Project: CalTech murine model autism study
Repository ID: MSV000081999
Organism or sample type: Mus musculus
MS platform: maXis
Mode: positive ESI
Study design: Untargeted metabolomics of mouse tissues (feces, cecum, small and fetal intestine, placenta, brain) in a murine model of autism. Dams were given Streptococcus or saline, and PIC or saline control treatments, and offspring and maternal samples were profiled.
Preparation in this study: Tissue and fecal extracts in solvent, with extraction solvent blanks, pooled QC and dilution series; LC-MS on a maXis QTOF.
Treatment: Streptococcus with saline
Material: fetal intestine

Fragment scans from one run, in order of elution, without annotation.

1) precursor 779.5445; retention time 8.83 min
- big peaks (>50%): 184.075,401.267
- mid-size peaks (15-50%): 402.276
- small peaks (<15%): 398.759,403.274,636.545

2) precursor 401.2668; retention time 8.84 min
- big peaks (>50%): 399.306,401.270
- small peaks (<15%): 184.070,381.252,389.273,390.257,398.754,399.219

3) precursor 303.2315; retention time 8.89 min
- big peaks (>50%): 303.235
- small peaks (<15%): 90.055,107.084,109.100,121.102,128.061,133.103,139.017,150.135,161.132,183.115,192.920,193.126,215.145,225.168,235.170,246.983,261.204,283.277,294.967,301.104,301.303

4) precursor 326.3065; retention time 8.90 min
- big peaks (>50%): 326.303
- mid-size peaks (15-50%): 217.018,292.052
- small peaks (<15%): 114.053,135.118,139.068,151.073,184.199,187.100,203.045,211.099,213.008,223.889,253.099,258.114,281.039,285.193,302.860,302.996,303.180,309.214,309.287

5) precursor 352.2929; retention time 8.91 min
- big peaks (>50%): 184.074,264.271,343.284
- mid-size peaks (15-50%): 265.269,343.787,344.289
- small peaks (<15%): 83.089,151.103,222.232,256.265,264.211,275.245,303.183,305.355,320.200,322.265,328.140,331.309,332.329,344.414,350.228,350.265

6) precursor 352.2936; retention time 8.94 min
- big peaks (>50%): 184.074,264.273
- mid-size peaks (15-50%): 265.274,343.291
- small peaks (<15%): 85.101,86.096,125.000,148.937,185.077,239.237,264.095,265.168,266.280,312.341,313.304,318.718,322.198,332.208,335.193,343.793,344.293,350.322

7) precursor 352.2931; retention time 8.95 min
- big peaks (>50%): 184.075,264.270
- mid-size peaks (15-50%): 343.284,343.792
- small peaks (<15%): 86.096,97.103,125.001,131.087,151.094,256.264,264.200,264.234,265.265,270.207,303.187,304.196,313.308,315.258,331.304,344.211

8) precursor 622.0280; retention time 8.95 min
- big peaks (>50%): 622.027
- mid-size peaks (15-50%): 371.264
- small peaks (<15%): 184.964,211.070,245.939,249.879,261.126,287.948,290.938,329.955,351.967,359.102,366.817,380.270,455.992,456.282,470.894,525.368,540.009,541.000,554.039,619.362

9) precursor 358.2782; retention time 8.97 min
- big peaks (>50%): 358.280
- mid-size peaks (15-50%): 312.272
- small peaks (<15%): 76.022,88.045,89.044,185.042,188.935,208.101,236.925,245.224,247.092,248.095,254.270,283.262,285.176,288.938,322.676,324.858,338.301,338.875,341.408,356.280

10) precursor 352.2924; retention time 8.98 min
- big peaks (>50%): 184.073
- mid-size peaks (15-50%): 264.268,265.264
- small peaks (<15%): 86.096,104.095,123.119,125.000,135.008,135.112,154.016,165.162,211.101,263.241,267.158,295.049,303.185,304.164,304.190,305.190,312.191,331.303,343.283

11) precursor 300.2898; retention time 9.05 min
- big peaks (>50%): 272.298,300.293
- mid-size peaks (15-50%): 163.035,273.300,298.346
- small peaks (<15%): 84.962,95.082,99.109,113.136,218.813,223.941,226.906,240.094,252.911,253.865,254.250,257.245,272.235,282.274,287.904,288.120,298.319

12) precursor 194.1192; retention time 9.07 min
- big peaks (>50%): 135.043,194.117
- small peaks (<15%): 80.949,105.002,126.968,172.982,180.110,192.011

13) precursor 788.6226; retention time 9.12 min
- big peaks (>50%): 184.075
- mid-size peaks (15-50%): 788.615
- small peaks (<15%): 185.078,605.550,606.563,784.582,785.597,786.596

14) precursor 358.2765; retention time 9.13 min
- big peaks (>50%): 358.278
- small peaks (<15%): 81.069,109.096,116.041,211.896,228.865,241.196,254.283,255.296,262.930,266.247,269.230,271.230,304.872,310.858,312.260,312.294,313.273,325.096,325.734,342.224,356.208

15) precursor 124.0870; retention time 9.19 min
- big peaks (>50%): 124.088
- mid-size peaks (15-50%): 84.958

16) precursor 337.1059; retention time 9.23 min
- big peaks (>50%): 337.107
- mid-size peaks (15-50%): 294.185,311.188,312.199,329.197,335.214
- small peaks (<15%): 82.025,166.999,207.062,222.083,264.140,292.840,293.167,313.172,315.184,317.085,331.242,333.177,335.257

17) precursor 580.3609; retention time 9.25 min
- big peaks (>50%): 184.074,395.354,580.357
- mid-size peaks (15-50%): 83.085,106.051,155.008,321.322,475.320,562.352,578.416
- small peaks (<15%): 104.108,192.037,260.059,325.248,343.314,404.283,408.263,408.334,473.943,517.736,532.869,557.198

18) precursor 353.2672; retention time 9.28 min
- big peaks (>50%): 353.267
- mid-size peaks (15-50%): 184.074,264.268,343.285,351.230
- small peaks (<15%): 90.056,125.000,136.117,185.079,199.012,253.125,256.267,264.231,265.270,301.316,329.160,331.307,331.694,332.305,343.730,343.786,344.278

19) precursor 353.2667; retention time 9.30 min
- big peaks (>50%): 184.073,351.231,353.268
- mid-size peaks (15-50%): 264.270
- small peaks (<15%): 124.999,265.273,338.348,343.289

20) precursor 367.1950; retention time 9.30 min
- big peaks (>50%): 367.194
- small peaks (<15%): 85.104,116.121,139.076,149.994,150.974,184.079,184.122,202.091,207.038,215.182,227.064,228.057,231.228,267.092,285.172,323.111,329.240,349.224,350.256,357.297,365.134

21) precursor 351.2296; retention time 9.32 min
- big peaks (>50%): 351.230
- mid-size peaks (15-50%): 184.076,264.270,331.217
- small peaks (<15%): 105.073,106.019,147.116,161.136,193.120,203.181,219.060,228.057,255.145,266.269,267.172,291.137,295.199,313.203,314.201,329.207,343.280,349.238

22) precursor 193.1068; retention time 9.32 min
- big peaks (>50%): 93.066,95.082,118.077,136.046,136.122,137.988,141.054,145.102,160.126,167.065,176.074,184.102,193.105
- mid-size peaks (15-50%): 137.962

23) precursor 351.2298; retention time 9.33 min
- big peaks (>50%): 351.231
- small peaks (<15%): 79.056,81.070,91.049,117.072,119.084,147.119,149.131,161.141,175.153,184.072,184.102,207.144,264.271,265.286,310.119,313.203,331.214,332.232,343.268,343.787,344.800

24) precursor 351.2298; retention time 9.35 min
- big peaks (>50%): 351.231
- small peaks (<15%): 81.070,91.055,95.090,108.091,117.069,124.997,151.154,159.128,171.121,184.072,233.082,246.157,264.268,265.272,313.201,329.247,331.219,343.283,344.291,349.212,349.277

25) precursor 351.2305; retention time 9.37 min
- big peaks (>50%): 351.232
- mid-size peaks (15-50%): 184.075
- small peaks (<15%): 93.069,104.103,109.102,114.116,124.017,131.084,144.063,149.026,185.110,194.929,201.959,215.178,256.273,257.109,264.015,264.271,265.262,295.291,344.302,349.282

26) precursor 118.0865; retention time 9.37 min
- big peaks (>50%): 118.086
- small peaks (<15%): 76.931

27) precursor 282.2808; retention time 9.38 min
- big peaks (>50%): 282.283
- mid-size peaks (15-50%): 111.119,125.095,265.258,266.259
- small peaks (<15%): 83.084,95.083,98.104,99.112,135.118,139.114,139.150,162.945,179.143,210.925,213.889,214.101,226.030,230.878,252.950,253.251,266.216

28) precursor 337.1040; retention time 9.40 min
- big peaks (>50%): 337.102
- mid-size peaks (15-50%): 325.685
- small peaks (<15%): 111.117,112.117,113.963,140.066,161.119,163.993,169.014,188.965,205.123,220.131,230.883,238.131,240.110,272.829,278.099,289.123,301.182,313.955,315.848,319.074

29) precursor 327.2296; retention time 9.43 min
- big peaks (>50%): 327.232
- mid-size peaks (15-50%): 325.271
- small peaks (<15%): 105.071,117.960,126.097,127.151,135.115,147.116,155.084,163.117,164.153,175.150,203.183,210.926,224.138,231.943,262.132,273.140,279.891,284.912,287.206,317.680

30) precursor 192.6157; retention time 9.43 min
- big peaks (>50%): 181.109
- mid-size peaks (15-50%): 81.082,135.042,143.098,164.078,172.107,190.113
- small peaks (<15%): 79.055,91.041,91.052,97.104,137.054,139.153,143.055,151.055,151.068,153.024,157.067,158.075,173.081,177.977,189.045

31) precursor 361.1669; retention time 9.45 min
- big peaks (>50%): 361.167
- mid-size peaks (15-50%): 140.986,155.000,157.015,168.017,174.995,176.994,181.001,204.990,205.052,207.046,211.026,223.028,224.035,235.093,241.042,254.059,307.094,359.173
- small peaks (<15%): 199.011,213.025,219.139

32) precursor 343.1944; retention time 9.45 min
- big peaks (>50%): 343.194
- small peaks (<15%): 136.120,161.089,163.078,167.144,177.163,180.111,184.072,194.043,202.869,205.039,242.220,245.117,264.269,278.009,278.112,281.101,290.026,300.724,309.143,341.267,341.317

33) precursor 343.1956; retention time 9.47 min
- big peaks (>50%): 343.199
- mid-size peaks (15-50%): 264.271
- small peaks (<15%): 107.084,123.120,135.120,153.022,158.027,177.170,181.114,183.034,184.075,186.017,201.046,211.075,215.054,232.186,233.121,263.084,279.122,282.114,292.728,309.945

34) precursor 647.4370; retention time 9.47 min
- big peaks (>50%): 343.195,361.205
- mid-size peaks (15-50%): 344.196
- small peaks (<15%): 362.207,363.211,647.439

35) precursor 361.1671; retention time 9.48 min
- big peaks (>50%): 229.036,361.171
- mid-size peaks (15-50%): 140.983,154.000,154.998,157.018,167.040,167.100,169.017,174.991,181.990,184.991,187.005,189.005,190.991,207.064,209.019,213.002,223.024,241.035,248.065,251.061

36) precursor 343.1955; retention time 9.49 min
- big peaks (>50%): 343.194
- mid-size peaks (15-50%): 184.073
- small peaks (<15%): 97.096,119.018,135.116,146.993,157.016,189.169,221.153,223.139,239.242,254.120,264.274,265.150,265.269,268.954,277.141,285.119,300.302,305.262,306.251,341.238

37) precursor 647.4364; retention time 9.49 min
- big peaks (>50%): 343.195,361.204,647.438
- mid-size peaks (15-50%): 344.196,361.173,362.214
- small peaks (<15%): 133.098,220.050,317.291,345.202,359.246,362.260,371.264,460.722,494.350,511.372,523.395,523.868,525.395,552.694,588.881,600.492

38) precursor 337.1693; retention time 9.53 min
- big peaks (>50%): 337.169
- mid-size peaks (15-50%): 167.039,207.132,225.041
- small peaks (<15%): 83.087,85.104,95.084,131.002,157.007,157.071,158.028,161.016,170.020,181.019,189.012,200.000,201.003,213.024,227.065,229.038,245.042,335.173

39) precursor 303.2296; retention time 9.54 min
- big peaks (>50%): 303.232
- small peaks (<15%): 91.048,187.138,240.273,244.884,282.093,299.187,299.973,301.163,301.212,301.271

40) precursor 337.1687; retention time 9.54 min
- big peaks (>50%): 337.167
- mid-size peaks (15-50%): 149.014,155.004,189.005,225.048
- small peaks (<15%): 140.988,157.017,167.035,171.011,171.029,174.986,181.053,185.017,187.009,203.019,211.005,215.027,227.035,256.149,281.107,292.087,335.162

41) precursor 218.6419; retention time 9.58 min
- big peaks (>50%): 207.133
- mid-size peaks (15-50%): 107.090,135.930,149.005,167.024
- small peaks (<15%): 83.085,95.082,130.998,135.114,153.137,153.935,172.949,195.027,216.137,217.102

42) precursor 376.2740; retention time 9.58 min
- big peaks (>50%): 376.277
- mid-size peaks (15-50%): 244.152,265.249,337.163,338.167,339.160,339.224,339.289,357.233
- small peaks (<15%): 165.162,167.029,168.030,191.015,195.986,204.986,214.991,223.026,223.054,247.225,287.103,317.010,357.286

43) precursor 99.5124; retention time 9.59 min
- big peaks (>50%): 79.015,87.006,88.005,92.949,96.011,97.010

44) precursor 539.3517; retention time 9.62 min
- big peaks (>50%): 539.351
- small peaks (<15%): 140.891,193.986,224.112,264.277,266.150,277.083,362.253,365.184,371.200,371.771,372.740,380.270,380.323,380.772,406.762,409.284,469.209,475.897,477.317,486.508,496.015

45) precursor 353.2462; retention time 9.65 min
- big peaks (>50%): 184.074
- mid-size peaks (15-50%): 264.270,353.244
- small peaks (<15%): 124.996,145.017,217.910,256.263,265.266,343.295,343.786

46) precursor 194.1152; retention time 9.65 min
- big peaks (>50%): 194.117
- mid-size peaks (15-50%): 135.046
- small peaks (<15%): 143.981,154.107,173.982,176.070,190.987

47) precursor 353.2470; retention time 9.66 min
- big peaks (>50%): 184.075,353.249
- mid-size peaks (15-50%): 264.268,265.273,343.285,343.784
- small peaks (<15%): 77.006,99.116,124.997,126.134,139.075,176.882,219.215,224.185,256.267,315.759,317.280,321.699,324.188,331.305,335.304,344.055

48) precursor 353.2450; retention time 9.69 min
- big peaks (>50%): 184.074
- mid-size peaks (15-50%): 264.268,331.309,353.246
- small peaks (<15%): 82.069,86.096,107.083,111.116,125.131,137.127,169.054,172.947,184.029,187.077,194.007,264.226,265.270,301.235,312.114,329.982,331.275,343.770

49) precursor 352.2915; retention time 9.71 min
- big peaks (>50%): 184.073,264.266
- mid-size peaks (15-50%): 265.270,343.785
- small peaks (<15%): 86.095,110.068,137.921,156.893,158.898,161.059,185.059,202.879,223.964,224.879,226.874,240.231,331.958,341.853,343.221,343.282,347.800,350.299

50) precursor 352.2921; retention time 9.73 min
- big peaks (>50%): 184.074,264.270
- small peaks (<15%): 93.036,95.086,98.107,124.997,157.098,185.058,249.226,256.250,264.237,265.282,297.295,313.296,322.141,331.293,334.158,342.682,343.286,343.749,349.319,350.293

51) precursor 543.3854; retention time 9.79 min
- big peaks (>50%): 413.321
- mid-size peaks (15-50%): 149.076,336.290,414.320,525.372
- small peaks (<15%): 99.055,109.099,131.059,132.046,135.115,142.089,261.124,294.279,319.274,323.817,399.250,413.232,413.264,415.327,507.508,527.389,541.885

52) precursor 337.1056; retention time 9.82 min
- big peaks (>50%): 337.105
- mid-size peaks (15-50%): 198.061,335.247
- small peaks (<15%): 176.109,181.010,203.977,204.934,248.864,249.056,253.074,267.124,268.859,278.895,314.869

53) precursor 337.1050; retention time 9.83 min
- big peaks (>50%): 337.101
- mid-size peaks (15-50%): 231.755
- small peaks (<15%): 91.938,135.079,167.954,198.954,214.876,233.905,275.935,287.166,289.879,290.845,292.839,312.004,313.012,331.841,332.859,333.865,335.147,335.250

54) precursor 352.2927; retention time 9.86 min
- big peaks (>50%): 184.073,264.270
- mid-size peaks (15-50%): 125.001,265.279,313.310,331.310,343.288
- small peaks (<15%): 87.093,97.099,167.173,198.136,203.966,239.200,245.197,264.236,264.923,267.105,292.058,317.195,319.052,322.372,344.792

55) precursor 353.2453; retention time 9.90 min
- big peaks (>50%): 184.074,264.271
- mid-size peaks (15-50%): 124.999,265.272,331.301,343.289,353.249
- small peaks (<15%): 77.007,81.070,123.118,131.074,139.153,185.075,224.169,231.086,257.833,287.945,309.016,309.269,332.310,351.134,351.187

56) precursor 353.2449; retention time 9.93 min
- big peaks (>50%): 184.074,264.267
- mid-size peaks (15-50%): 147.089,185.077,265.286,331.306,343.282,353.245
- small peaks (<15%): 85.100,123.117,126.962,132.096,217.202,220.943,221.223,257.126,318.251,334.318,343.764,343.785,349.185,350.923

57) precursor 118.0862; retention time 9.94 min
- big peaks (>50%): 118.086
- small peaks (<15%): 94.942

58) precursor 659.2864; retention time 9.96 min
- big peaks (>50%): 659.288
- mid-size peaks (15-50%): 620.087
- small peaks (<15%): 120.043,198.084,220.014,233.940,283.939,292.101,293.115,306.124,341.326,382.767,386.763,391.159,467.314,518.203,519.136,525.240,610.727,611.331,657.214,657.480

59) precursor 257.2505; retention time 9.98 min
- big peaks (>50%): 257.247
- small peaks (<15%): 82.074,89.061,97.067,99.116,137.139,141.988,155.974,183.018,185.081,192.878,199.171,211.100,212.876,215.897,219.204,221.009,229.888,230.890,236.145,251.905,252.948

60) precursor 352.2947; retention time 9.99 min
- big peaks (>50%): 184.073,264.268
- small peaks (<15%): 88.076,97.064,111.120,116.974,117.076,131.095,142.912,147.086,185.078,186.894,200.211,240.902,256.266,265.272,274.086,291.179,297.100,306.997,332.275,343.285

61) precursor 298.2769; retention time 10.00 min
- big peaks (>50%): 257.248
- mid-size peaks (15-50%): 239.241,240.241,258.251,275.258
- small peaks (<15%): 85.104,95.085,97.102,111.114,113.135,131.101,139.112,141.155,159.141,164.137,191.094,210.195,251.904,276.264,279.234

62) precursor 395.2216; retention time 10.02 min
- big peaks (>50%): 349.191,367.199,395.219
- mid-size peaks (15-50%): 116.979,141.998,145.015,169.053,175.988,176.981,177.008,177.045,189.007,313.154,331.186,332.180,354.196,368.201,369.200,371.141,372.203,374.201,393.249

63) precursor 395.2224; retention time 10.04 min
- big peaks (>50%): 174.990,349.187,367.201,372.208
- mid-size peaks (15-50%): 115.965,157.017,159.001,169.003,177.004,189.005,191.020,199.012,209.080,212.064,313.165,315.181,331.190,351.185,354.191,369.188,390.228,393.297
